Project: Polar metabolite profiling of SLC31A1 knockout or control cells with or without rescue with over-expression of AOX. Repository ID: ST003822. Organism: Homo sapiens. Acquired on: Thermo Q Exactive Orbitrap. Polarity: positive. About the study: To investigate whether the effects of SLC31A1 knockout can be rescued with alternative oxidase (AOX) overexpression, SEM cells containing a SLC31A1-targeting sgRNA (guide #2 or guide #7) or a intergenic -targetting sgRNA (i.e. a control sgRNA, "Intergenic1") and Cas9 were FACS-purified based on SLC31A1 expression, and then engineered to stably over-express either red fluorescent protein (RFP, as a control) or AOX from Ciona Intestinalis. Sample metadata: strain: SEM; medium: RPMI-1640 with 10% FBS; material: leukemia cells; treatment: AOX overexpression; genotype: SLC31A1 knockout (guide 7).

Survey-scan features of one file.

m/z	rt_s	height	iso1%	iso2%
324.058	621	2.3e5	-	-
172.024	621	2.0e5	-	-
368.081	621	9.6e4	-	-
868.131	621	4.4e4	-	-
182.078	621	4.4e4	-	-
208.045	621	4.0e4	-	-
263.124	622	3.8e5	11	-
243.026	622	8.9e4	-	-
314.074	622	8.2e4	-	-
112.050	622	4.5e4	-	-
335.073	624	2.9e5	-	-
405.113	624	9.9e4	-	-
248.087	624	5.7e4	-	-
357.055	624	5.5e4	-	-
485.053	624	3.9e4	-	-
409.111	624	3.6e4	-	-
420.124	624	3.6e4	-	-
463.071	625	1.6e5	-	-
294.129	625	3.7e4	-	-
319.076	627	1.9e5	-	-
348.074	627	1.5e5	-	-
431.078	627	1.5e5	-	-
442.118	627	1.4e5	-	-
489.085	627	1.2e5	-	-
440.102	627	7.9e4	-	-
474.098	627	7.9e4	-	-
361.075	627	6.4e4	-	-
190.082	627	6.2e4	-	-
283.019	627	5.8e4	-	-
385.026	627	5.6e4	-	-
146.093	627	5.2e4	-	-
183.040	627	5.0e4	-	-
618.147	627	4.7e4	-	-
467.099	627	3.5e4	-	-
223.075	628	2.4e5	-	-
345.042	628	2.0e5	-	-
273.072	628	1.1e5	-	-
317.047	628	1.1e5	-	-
484.129	628	9.6e4	-	-
447.074	628	9.2e4	-	-
209.077	628	7.6e4	-	-
387.102	628	7.0e4	-	-
385.086	628	3.7e4	-	-
330.064	628	3.6e4	-	-
408.112	630	1.8e5	-	-
285.071	630	1.3e5	-	-
430.107	630	1.1e5	-	-
354.102	630	6.5e4	-	-
386.093	630	5.5e4	-	-
357.139	630	3.7e4	-	-
289.054	631	1.7e5	-	-
370.133	631	1.4e5	-	-
184.048	631	1.1e5	-	-
363.032	631	6.9e4	-	-
447.135	631	5.4e4	-	-
336.103	631	4.9e4	-	-
375.149	631	3.9e4	-	-
227.055	633	2.2e5	-	-
360.054	633	9.0e4	-	-
449.103	633	8.3e4	-	-
466.130	633	8.0e4	-	-
417.113	633	7.9e4	-	-
476.114	633	7.9e4	-	-
378.102	633	7.5e4	-	-
540.156	633	5.7e4	-	-
360.092	633	4.7e4	-	-
326.048	633	4.5e4	-	-
384.112	633	4.4e4	-	-
505.118	633	4.3e4	-	-
395.128	633	3.9e4	-	-
262.092	633	3.8e4	-	-
193.143	633	3.8e4	-	-
404.059	633	3.6e4	-	-
367.097	634	3.6e5	16	-
261.072	634	2.5e5	-	-
274.056	634	1.5e5	-	-
200.056	634	1.4e5	-	-
259.045	634	1.3e5	-	-
373.074	634	1.1e5	-	-
171.005	634	5.9e4	-	-
453.086	634	5.3e4	-	-
517.131	634	4.9e4	-	-
598.141	634	4.2e4	-	-
240.050	634	3.5e4	-	-
338.071	636	2.7e5	-	-
426.123	636	2.2e5	-	-
350.071	636	1.8e5	-	-
307.077	636	1.6e5	-	-
261.061	636	1.6e5	-	-
167.034	636	1.4e5	-	-
271.044	636	1.2e5	-	-
301.053	636	1.2e5	-	-
182.045	636	1.1e5	-	-
265.055	636	1.0e5	-	-
282.082	636	1.0e5	-	-
383.117	636	9.1e4	-	-
286.055	636	6.9e4	-	-
185.045	636	6.6e4	-	-
412.096	636	6.3e4	-	-
183.029	636	6.2e4	-	-
